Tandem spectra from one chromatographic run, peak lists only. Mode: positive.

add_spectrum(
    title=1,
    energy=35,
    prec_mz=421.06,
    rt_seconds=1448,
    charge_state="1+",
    msms=[(210.11,100),(404.11,36),(403.11,13),(371.87,11),(412.21,5),(402.33,5),(393.32,5)]
)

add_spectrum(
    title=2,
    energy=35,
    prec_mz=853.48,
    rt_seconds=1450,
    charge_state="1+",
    msms=[(707.44,100),(636.40,70),(565.32,58),(685.52,28),(835.56,25),(494.30,24),(324.13,20),(537.38,20),(608.48,19),(395.22,19),(466.28,18),(679.43,18),(782.53,11),(459.40,11),(725.48,8),(689.45,7),(618.33,6),(547.38,6),(388.33,6),(834.89,5),(539.28,4),(588.48,4),(412.35,4)]
)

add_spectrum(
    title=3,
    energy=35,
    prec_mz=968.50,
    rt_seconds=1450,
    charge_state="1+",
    msms=[(853.61,100),(782.59,90),(636.33,22),(565.41,20),(822.39,17),(951.61,16),(634.33,15),(751.49,15),(494.28,15),(705.38,12),(764.44,12),(680.39,12),(733.37,11),(950.61,10),(563.27,10),(707.43,9),(654.58,9),(459.45,7),(466.26,7),(662.32,7),(395.27,6),(685.54,6),(591.17,5),(324.15,5),(804.35,5),(581.28,4),(652.38,4)]
)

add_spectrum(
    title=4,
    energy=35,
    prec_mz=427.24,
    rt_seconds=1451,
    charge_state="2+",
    msms=[(685.50,100),(391.73,28),(343.31,21),(169.00,11),(141.09,6),(686.58,6)]
)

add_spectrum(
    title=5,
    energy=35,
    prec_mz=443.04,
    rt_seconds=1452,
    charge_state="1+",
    msms=[(265.99,100),(426.11,35),(200.00,34),(264.97,30),(323.05,14),(425.29,13),(336.05,13),(232.10,10),(156.04,5),(424.19,5)]
)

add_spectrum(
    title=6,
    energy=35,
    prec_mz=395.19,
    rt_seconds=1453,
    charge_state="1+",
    msms=[(195.12,100),(367.20,92),(298.08,46),(324.13,29),(201.17,12),(377.18,8),(306.06,7),(278.11,7),(326.31,6),(193.08,5),(280.04,5),(227.08,5),(177.16,4)]
)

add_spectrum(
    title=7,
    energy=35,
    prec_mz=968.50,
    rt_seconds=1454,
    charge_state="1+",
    msms=[(853.52,100),(782.54,86),(565.37,21),(636.50,20),(822.36,18),(951.61,18),(634.35,16),(494.31,15),(751.52,13),(764.47,12),(705.43,11),(733.38,11),(707.45,11),(680.56,10),(654.38,10),(950.48,10),(563.29,9),(466.34,7),(662.36,7),(459.41,7),(685.48,6),(395.27,6),(804.48,5),(324.24,5),(581.32,4)]
)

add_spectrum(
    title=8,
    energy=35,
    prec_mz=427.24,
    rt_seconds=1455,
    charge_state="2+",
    msms=[(685.46,100),(391.78,28),(343.29,19),(169.02,11),(141.04,5)]
)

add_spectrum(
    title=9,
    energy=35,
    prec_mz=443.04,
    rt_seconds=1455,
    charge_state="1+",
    msms=[(265.99,100),(426.08,39),(200.02,35),(264.97,29),(323.06,17),(336.07,13),(425.17,10),(232.01,9),(156.00,6),(424.19,4)]
)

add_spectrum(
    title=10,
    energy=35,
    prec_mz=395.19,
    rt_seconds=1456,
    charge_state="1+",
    msms=[(195.11,100),(367.20,91),(298.08,48),(324.19,31),(201.04,12),(326.18,9),(377.24,8),(306.13,7),(278.16,7),(193.17,6),(280.01,6),(227.18,5),(177.13,4)]
)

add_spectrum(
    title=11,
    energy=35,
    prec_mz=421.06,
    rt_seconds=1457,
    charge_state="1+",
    msms=[(209.99,100),(404.12,33),(403.39,16),(371.86,12)]
)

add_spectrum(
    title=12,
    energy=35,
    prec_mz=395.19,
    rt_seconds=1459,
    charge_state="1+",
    msms=[(195.11,100),(367.19,96),(298.19,41),(324.14,30),(201.10,12),(326.12,8),(306.08,7),(377.28,7),(278.17,6),(297.46,6),(227.14,6),(193.13,5),(280.22,4)]
)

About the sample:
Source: Homo sapiens
MS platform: Thermo LTQ XL
Study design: In-gel proteomic characterization of pooled exercise-induced sweat to deepen coverage of the sweat protein content. Pooled sweat was separated on two SDS-PAGE gels with different loading (peptide-based vs protein-based), and gel slices were analysed.
Method: gel loaded with 2ug_Protein
Material: sweat
Treatment: exercise on treadmill
Fraction: gel slice P
Run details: chromatography: Reversed phase; Easy-Spray PepMap 50µm x 150µm, 100Å, 2µm
Study: The in-gel proteomic characterization of exercise-induced sweat - (part III)
